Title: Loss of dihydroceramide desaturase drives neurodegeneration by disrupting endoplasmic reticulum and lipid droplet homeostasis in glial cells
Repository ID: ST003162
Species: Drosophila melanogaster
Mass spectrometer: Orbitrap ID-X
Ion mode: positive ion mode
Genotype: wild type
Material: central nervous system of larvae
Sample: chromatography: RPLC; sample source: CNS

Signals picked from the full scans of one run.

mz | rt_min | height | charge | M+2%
911.513 | 15.62 | 2.5e4 | - | -
964.583 | 15.62 | 2.5e4 | - | -
978.497 | 15.63 | 1.7e5 | 1 | -
838.510 | 15.63 | 6.6e4 | - | -
797.528 | 15.63 | 5.7e4 | - | -
950.506 | 15.63 | 4.4e4 | 1 | -
1159.332 | 15.63 | 2.9e4 | 2 | -
881.502 | 15.63 | 2.8e4 | - | -
850.545 | 15.63 | 2.5e4 | - | -
781.053 | 15.63 | 9.4e4 | - | -
770.061 | 15.63 | 3.9e4 | - | -
916.526 | 15.63 | 3.9e4 | - | -
1085.456 | 15.63 | 3.9e4 | 1 | -
878.523 | 15.63 | 3.1e4 | - | -
848.539 | 15.64 | 1.6e5 | - | -
1000.479 | 15.64 | 1.1e5 | 1 | -
934.533 | 15.64 | 6.2e4 | 1 | 24
859.512 | 15.64 | 4.4e4 | 1 | -
517.903 | 15.64 | 4.0e4 | 2 | -
777.543 | 15.64 | 3.6e4 | 2 | -
1061.509 | 15.64 | 3.0e4 | - | -
933.515 | 15.64 | 2.7e4 | - | -
887.507 | 15.64 | 2.5e4 | 2 | -
995.466 | 15.64 | 2.5e4 | - | -
798.529 | 15.65 | 2.6e4 | - | -
859.690 | 15.65 | 1.1e5 | - | -
846.677 | 15.65 | 9.6e4 | 1 | -
842.522 | 15.65 | 8.0e4 | - | -
910.509 | 15.65 | 5.3e4 | - | -
972.481 | 15.65 | 4.8e4 | - | -
769.560 | 15.65 | 4.4e4 | - | -
890.515 | 15.65 | 3.5e4 | 2 | -
759.520 | 15.65 | 3.4e4 | - | -
515.868 | 15.65 | 3.0e4 | - | -
980.503 | 15.65 | 2.7e4 | - | -
1186.781 | 15.65 | 2.7e4 | - | -
908.622 | 15.66 | 1.7e5 | 1 | 16
796.525 | 15.66 | 1.3e5 | - | -
864.568 | 15.66 | 1.0e5 | 1 | -
849.542 | 15.66 | 9.5e4 | - | -
